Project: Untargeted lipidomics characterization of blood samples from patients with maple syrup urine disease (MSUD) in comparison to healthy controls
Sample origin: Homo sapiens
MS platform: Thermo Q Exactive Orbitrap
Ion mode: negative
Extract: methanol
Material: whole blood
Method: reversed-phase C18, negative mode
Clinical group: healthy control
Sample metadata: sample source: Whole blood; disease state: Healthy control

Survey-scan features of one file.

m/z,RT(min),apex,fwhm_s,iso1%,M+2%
159.065,2.53,4.6e4,43,-,-
297.047,2.53,4.1e4,12,-,-
486.952,2.53,4.0e4,4,-,-
448.996,2.53,3.2e4,7,-,-
440.946,2.54,2.3e5,10,-,-
434.955,2.54,2.1e5,10,15,-
467.005,2.54,2.0e5,9,20,27
846.550,2.54,1.9e5,6,-,-
546.318,2.54,1.5e5,3,-,-
729.472,2.54,1.2e5,6,-,-
775.562,2.54,8.7e4,4,-,-
521.421,2.54,7.8e4,11,-,-
597.025,2.54,7.6e4,9,-,-
400.993,2.54,7.1e4,8,-,-
540.999,2.54,6.6e4,9,-,-
475.379,2.54,5.9e4,9,-,-
561.067,2.54,5.3e4,10,-,-
480.960,2.54,5.0e4,7,-,-
596.935,2.54,4.6e4,7,-,-
567.058,2.54,4.4e4,8,-,-
505.040,2.54,4.0e4,7,-,-
218.006,2.54,3.9e4,7,-,-
217.039,2.54,3.8e4,7,-,-
527.106,2.54,3.8e4,7,-,-
273.135,2.54,3.2e4,7,-,-
886.545,2.56,2.2e5,11,55,-
736.478,2.56,1.7e5,4,-,-
761.546,2.56,1.4e5,4,-,-
351.252,2.56,8.1e4,3,-,-
599.544,2.56,7.7e4,3,-,-
854.519,2.56,7.3e4,20,54,-
599.023,2.56,6.7e4,10,-,-
529.103,2.56,5.8e4,14,-,-
431.048,2.56,4.6e4,9,-,-
771.481,2.56,4.6e4,7,-,-
848.527,2.56,4.2e4,9,-,-
598.932,2.56,4.2e4,5,-,-
574.959,2.56,3.1e4,6,-,-
840.503,2.57,1.9e5,14,51,-
536.925,2.57,1.4e5,13,-,-
361.296,2.57,1.4e5,5,-,-
403.264,2.57,1.3e5,5,-,-
531.937,2.57,8.9e4,12,-,-
357.280,2.57,6.0e4,4,-,-
518.915,2.57,5.0e4,7,-,-
727.455,2.57,5.0e4,9,-,-
539.002,2.57,4.4e4,7,-,-
595.029,2.57,3.3e4,6,-,-
788.508,2.59,2.7e5,11,43,19
495.406,2.59,1.7e5,5,-,-
893.540,2.59,1.4e5,5,44,-
846.513,2.59,7.6e4,17,45,-
612.948,2.59,7.5e4,7,-,-
634.409,2.59,6.2e4,8,-,-
849.510,2.59,5.5e4,3,-,-
658.490,2.59,5.3e4,5,-,-
917.660,2.59,4.8e4,5,-,-
427.054,2.59,4.8e4,7,-,-
542.996,2.59,4.5e4,9,-,-
630.986,2.59,4.0e4,7,-,-
632.983,2.59,3.8e4,7,-,-
614.945,2.59,3.7e4,4,-,-
632.893,2.59,3.5e4,8,-,-
630.896,2.59,3.5e4,6,-,-
499.948,2.59,3.2e4,7,-,-
451.380,2.59,3.1e4,6,-,-
528.937,2.60,2.1e5,12,20,-
501.395,2.60,9.3e4,7,40,-
415.009,2.60,8.3e4,10,-,-
476.904,2.60,7.8e4,14,-,-
483.018,2.60,6.2e4,10,-,-
836.509,2.60,4.6e4,8,-,-
503.043,2.60,3.9e4,6,-,-
474.907,2.62,1.8e5,12,-,-
417.006,2.62,1.4e5,11,-,-
610.951,2.62,6.8e4,5,-,-
423.385,2.62,6.6e4,3,-,-
866.519,2.63,2.3e5,8,53,-
454.962,2.63,2.3e5,11,-,-
415.322,2.63,1.9e5,5,-,-
564.895,2.63,1.1e5,13,-,-
468.915,2.63,1.1e5,10,-,-
914.576,2.63,7.9e4,22,44,-
443.066,2.63,7.1e4,11,-,-
503.411,2.63,5.9e4,9,-,-
504.874,2.63,5.8e4,15,-,-
421.000,2.63,5.4e4,8,-,-
570.886,2.63,4.9e4,10,-,-
562.899,2.63,4.6e4,8,-,-
537.004,2.63,3.1e4,7,-,-
448.970,2.64,2.3e5,12,-,-
892.591,2.64,1.9e5,7,50,-
810.493,2.64,1.6e5,15,53,-
834.550,2.64,1.6e5,8,36,-
917.540,2.64,1.5e5,8,56,-
618.414,2.64,1.4e5,3,-,-
932.587,2.64,1.4e5,5,57,-
480.028,2.64,1.3e5,10,-,-
838.524,2.64,1.2e5,16,-,-
568.889,2.64,1.1e5,14,-,-
557.011,2.64,7.2e4,5,-,-
646.909,2.64,6.0e4,11,-,-
445.064,2.64,5.5e4,6,-,-
644.912,2.64,4.6e4,5,-,-
516.918,2.64,4.2e4,8,-,-
239.096,2.64,4.0e4,13,-,-
550.941,2.66,2.3e5,14,24,30
868.534,2.66,2.1e5,10,55,-
731.488,2.66,2.0e5,5,50,-
566.892,2.66,1.6e5,15,-,-
856.535,2.66,1.3e5,15,49,-
930.569,2.66,1.2e5,6,40,-
419.003,2.66,1.1e5,11,-,-
475.343,2.66,8.5e4,3,-,-
490.920,2.66,8.2e4,14,-,-
896.566,2.66,7.8e4,11,-,-
456.958,2.66,7.2e4,12,-,-
527.395,2.66,6.4e4,5,-,-
555.014,2.66,5.6e4,12,-,-
755.184,2.67,1.5e5,3,-,-
759.178,2.67,1.2e5,3,-,-
860.564,2.67,8.9e4,9,-,-
576.471,2.67,6.9e4,15,-,-
864.501,2.67,6.3e4,10,-,-
518.976,2.67,5.8e4,7,-,-
242.176,2.67,5.7e4,17,-,-
241.180,2.67,5.1e4,30,-,-
273.098,2.67,4.4e4,17,-,-
315.181,2.67,3.9e4,6,-,-
749.255,2.68,2.7e5,3,-,-
701.278,2.68,2.5e5,3,-,-
751.252,2.68,2.5e5,3,-,-
733.242,2.68,2.3e5,3,-,-
687.461,2.68,2.2e5,5,50,-
773.195,2.68,2.1e5,3,-,-
769.200,2.68,2.1e5,3,-,-
739.234,2.68,2.1e5,3,-,-
463.346,2.68,2.0e5,3,-,-
351.251,2.68,2.0e5,4,-,-
783.216,2.68,1.9e5,2,-,-
832.533,2.68,1.8e5,12,35,-
757.182,2.68,1.6e5,3,-,-
343.285,2.68,1.6e5,4,-,-
425.276,2.68,1.5e5,3,-,-
482.931,2.68,1.4e5,13,-,-
539.504,2.68,1.2e5,2,-,-
445.371,2.68,1.1e5,3,-,-
768.482,2.68,1.1e5,12,49,-
576.914,2.68,9.6e4,12,-,-
295.207,2.68,9.3e4,5,-,-
257.103,2.68,8.6e4,41,-,-
185.081,2.68,6.4e4,55,-,-
531.999,2.68,6.0e4,6,-,-
839.527,2.68,5.8e4,19,-,-
441.069,2.68,5.0e4,6,-,-
227.128,2.68,4.8e4,58,-,-
579.914,2.68,4.7e4,12,-,-
579.499,2.68,4.3e4,5,-,-
495.037,2.70,2.2e5,11,-,-
488.923,2.70,2.1e5,14,-,-
863.585,2.70,1.0e5,6,-,-
858.549,2.70,9.7e4,9,54,-
506.871,2.70,9.2e4,14,-,-
156.980,2.70,5.7e4,36,-,-
243.124,2.70,4.9e4,27,-,-
470.974,2.70,4.9e4,6,-,-
313.079,2.71,2.3e5,3,-,-
556.968,2.71,2.3e5,15,-,-
870.550,2.71,2.0e5,9,44,-
918.607,2.71,1.9e5,6,41,-
477.358,2.71,1.8e5,4,-,-
685.445,2.71,1.1e5,4,-,-
756.483,2.71,9.4e4,12,-,-
433.019,2.71,6.2e4,12,-,-
259.119,2.71,4.8e4,60,-,-
580.908,2.72,2.7e5,13,22,71
840.540,2.72,1.8e5,16,49,-
575.469,2.72,1.8e5,12,-,-
916.592,2.72,1.7e5,13,54,-
403.264,2.72,1.7e5,6,-,-
522.883,2.72,8.6e4,13,-,-
730.468,2.72,7.9e4,9,-,-
457.082,2.72,5.8e4,10,-,-
277.217,2.72,4.1e4,24,-,-
464.983,2.73,2.3e5,13,24,105
578.911,2.73,2.0e5,14,-,-
470.261,2.73,1.6e5,5,-,-
862.581,2.73,1.5e5,9,-,-
680.451,2.73,1.5e5,4,-,-
159.974,2.73,1.3e5,35,-,-
848.508,2.73,1.3e5,4,-,-
520.887,2.73,1.2e5,13,-,-
468.977,2.73,1.1e5,13,-,-
584.902,2.73,1.0e5,14,-,-
443.242,2.73,9.2e4,8,-,-
758.498,2.73,8.2e4,9,-,-
431.022,2.73,7.3e4,11,-,-
555.442,2.73,6.9e4,6,-,-
549.453,2.73,6.7e4,13,-,-
744.482,2.73,6.0e4,16,-,-
515.960,2.73,4.9e4,18,-,-
497.034,2.73,4.3e4,9,-,-
529.977,2.73,3.8e4,4,-,-
549.922,2.73,3.8e4,11,-,-
842.555,2.75,2.1e5,10,58,-
598.918,2.75,1.2e5,12,-,-
800.508,2.75,1.1e5,5,58,-
937.486,2.75,9.6e4,4,49,-
407.265,2.75,7.8e4,22,-,-
534.356,2.75,7.7e4,3,-,-
577.484,2.75,6.6e4,27,-,-
557.972,2.75,5.9e4,14,-,-
674.940,2.75,5.5e4,11,-,-
626.965,2.75,5.0e4,6,-,-
255.219,2.75,4.0e4,18,-,-
169.086,2.75,3.6e4,21,-,-
267.233,2.75,3.4e4,17,-,-
676.937,2.75,3.4e4,9,-,-
500.941,2.76,2.1e5,14,-,-
564.956,2.76,2.1e5,13,-,-
467.286,2.76,1.5e5,17,-,-
901.546,2.76,1.3e5,8,55,-
822.529,2.76,1.2e5,16,-,-
462.986,2.76,1.0e5,13,-,-
689.477,2.76,9.9e4,5,-,-
518.889,2.76,8.2e4,14,-,-
913.485,2.76,7.9e4,4,-,-
496.947,2.76,7.8e4,13,-,-
660.925,2.76,6.3e4,6,-,-
640.979,2.76,5.8e4,9,-,-
429.025,2.76,5.6e4,5,-,-
504.936,2.76,4.8e4,10,-,-
658.929,2.76,4.6e4,6,-,-
786.529,2.76,4.4e4,8,-,-
543.992,2.76,3.3e4,5,-,-
570.984,2.78,2.7e5,13,-,-
592.926,2.78,2.2e5,12,24,-
498.944,2.78,1.8e5,13,-,-
852.539,2.78,1.8e5,9,56,-
502.938,2.78,1.3e5,14,-,-
792.494,2.78,1.2e5,3,-,-
898.582,2.78,8.5e4,10,50,-
411.384,2.78,8.4e4,4,-,-
590.929,2.78,8.0e4,14,-,-
383.353,2.78,7.0e4,4,-,-
607.945,2.78,7.0e4,11,-,-
939.498,2.78,6.3e4,3,-,-
638.982,2.78,6.3e4,7,-,-
672.943,2.78,6.0e4,10,-,-
223.020,2.78,5.1e4,17,-,-
614.869,2.78,4.9e4,10,-,-
511.049,2.78,4.8e4,8,-,-
159.065,2.78,4.4e4,19,-,-
513.963,2.78,4.2e4,6,-,-
541.995,2.78,4.2e4,7,-,-
469.029,2.78,4.1e4,17,-,-
255.222,2.78,3.7e4,12,-,-
469.246,2.79,2.1e5,5,56,-
784.477,2.79,1.6e5,5,-,-
532.905,2.79,7.8e4,11,-,-
534.902,2.79,7.7e4,12,-,-
963.500,2.79,6.1e4,3,-,-
784.514,2.79,5.9e4,15,-,-
187.097,2.79,5.8e4,13,-,-
447.035,2.79,5.3e4,10,-,-
616.866,2.79,4.0e4,10,-,-
578.972,2.80,1.9e5,13,25,27
480.996,2.80,1.5e5,13,-,-
714.473,2.80,1.2e5,6,-,-
482.993,2.80,9.5e4,11,-,-
516.954,2.80,9.5e4,11,-,-
716.494,2.80,7.1e4,5,-,-
445.038,2.80,6.1e4,11,-,-
510.963,2.80,5.8e4,9,-,-
614.930,2.80,4.9e4,9,-,-
585.000,2.80,4.2e4,11,-,-
612.872,2.80,3.3e4,9,-,-
940.481,2.81,2.1e5,2,76,-
604.945,2.81,1.2e5,12,-,-
740.488,2.81,9.7e4,10,48,-
715.495,2.81,9.3e4,5,-,-
776.494,2.81,7.9e4,4,-,-
536.900,2.81,5.6e4,11,-,-
626.888,2.81,4.6e4,11,-,-
547.007,2.81,2.8e4,3,-,-
804.543,2.83,2.1e5,6,48,-
478.999,2.83,1.6e5,13,-,-
612.933,2.83,1.5e5,12,-,-
512.960,2.83,1.3e5,13,-,-
818.555,2.83,1.2e5,9,38,-
642.900,2.83,1.2e5,13,-,-
1117.047,2.83,1.2e5,3,-,-
628.885,2.83,9.2e4,10,-,-
548.918,2.83,9.1e4,11,-,-
546.922,2.83,7.9e4,12,-,-
630.881,2.83,7.9e4,10,-,-
640.903,2.83,7.6e4,14,-,-
713.477,2.83,7.6e4,11,-,-
880.571,2.83,7.5e4,7,51,-
477.002,2.83,7.1e4,13,-,-
571.987,2.83,6.2e4,12,-,-
550.915,2.83,6.2e4,9,-,-
471.098,2.83,6.2e4,9,-,-
958.600,2.83,4.6e4,4,-,-
592.988,2.83,3.4e4,8,-,-
1155.070,2.83,2.2e5,5,35,-
802.525,2.83,2.0e5,5,46,-
1167.701,2.83,2.0e5,2,79,-
588.994,2.83,1.2e5,12,-,-
633.438,2.83,1.0e5,3,-,-
171.065,2.83,9.5e4,3,-,-
323.296,2.83,5.9e4,3,-,-
469.100,2.83,3.8e4,4,-,-
854.555,2.84,1.8e5,8,52,-
1158.043,2.84,5.6e4,3,-,-
273.098,2.84,5.2e4,21,-,-
241.181,2.84,3.9e4,14,-,-
774.529,2.86,2.7e5,5,53,-
165.040,2.86,2.1e5,4,-,-
824.545,2.86,1.8e5,13,46,-
826.561,2.86,1.7e5,11,53,-
457.247,2.86,1.6e5,4,39,-
514.957,2.86,1.5e5,13,-,-
899.650,2.86,1.5e5,3,-,-
553.036,2.86,1.1e5,11,-,-
586.997,2.86,1.1e5,12,-,-
555.032,2.86,1.0e5,11,-,-
149.008,2.86,9.2e4,4,-,-
590.991,2.86,8.3e4,9,-,-
557.030,2.86,5.5e4,13,-,-
555.463,2.86,5.1e4,3,-,-
297.047,2.86,5.0e4,8,-,-
624.951,2.86,4.8e4,9,-,-
473.095,2.86,4.3e4,8,-,-
199.097,2.86,3.4e4,18,-,-
201.113,2.86,3.4e4,15,-,-
900.598,2.87,1.9e5,9,51,-
902.612,2.87,1.4e5,7,53,26
644.897,2.87,9.8e4,12,-,-
646.893,2.87,5.6e4,11,-,-
239.096,2.87,5.5e4,24,-,-
231.087,2.87,5.2e4,58,-,-
620.958,2.87,5.0e4,12,-,-
521.071,2.87,3.9e4,8,-,-
150.001,2.87,3.6e4,16,-,-
551.468,2.87,3.4e4,3,-,-
621.437,2.88,2.0e5,3,-,-
708.483,2.88,1.4e5,4,-,-
461.364,2.88,1.2e5,3,-,-
780.483,2.88,8.0e4,3,-,-
941.517,2.88,7.1e4,4,-,-
201.076,2.88,7.1e4,45,-,-
586.532,2.88,6.8e4,10,-,-
804.519,2.88,5.5e4,7,44,-
619.078,2.88,3.9e4,3,-,-
1185.117,2.89,1.6e5,5,32,-
431.139,2.89,1.5e5,3,-,-
752.487,2.89,1.4e5,4,46,-
1125.097,2.89,1.3e5,4,28,-
495.263,2.89,9.1e4,3,-,-
1188.091,2.89,9.0e4,4,-,-
781.487,2.89,8.6e4,3,-,-
770.535,2.89,6.8e4,9,-,-
846.587,2.89,6.7e4,8,56,-
622.954,2.89,6.3e4,9,-,-
519.074,2.89,5.4e4,12,-,-
551.038,2.89,5.4e4,10,-,-
987.499,2.89,5.2e4,3,-,-
882.585,2.89,5.2e4,13,-,-
287.994,2.89,4.4e4,18,-,-
517.077,2.89,3.5e4,6,-,-
650.477,2.91,1.3e5,3,-,-
1177.722,2.91,7.6e4,3,-,-
929.697,2.91,6.7e4,5,-,-
614.359,2.91,6.4e4,12,-,-
205.159,2.91,4.8e4,13,-,-
816.576,2.91,4.4e4,5,-,-
336.327,2.92,1.3e5,2,-,-
643.435,2.92,1.2e5,3,-,-
168.988,2.92,7.0e4,64,-,-
907.535,2.92,6.0e4,4,-,-
845.574,2.92,4.0e4,14,-,-
818.592,2.92,3.4e4,6,-,-
159.978,2.92,3.3e4,10,-,-
856.511,2.93,2.6e5,7,-,-
881.519,2.93,2.3e5,5,48,-
483.763,2.93,1.7e5,7,31,-
742.504,2.93,9.9e4,13,50,-
366.221,2.93,4.1e4,13,-,-
968.535,2.93,3.9e4,4,-,-
495.303,2.93,3.0e4,4,-,-
939.524,2.95,1.1e5,3,-,-
559.474,2.95,9.0e4,9,40,-
1153.091,2.95,9.0e4,4,-,-
757.552,2.95,8.0e4,3,-,-
136.890,2.95,6.9e4,10,-,-
1000.630,2.95,4.4e4,4,-,-
135.893,2.95,2.9e4,5,-,-
225.113,2.95,2.6e4,4,-,-
758.498,2.96,2.7e5,4,42,-
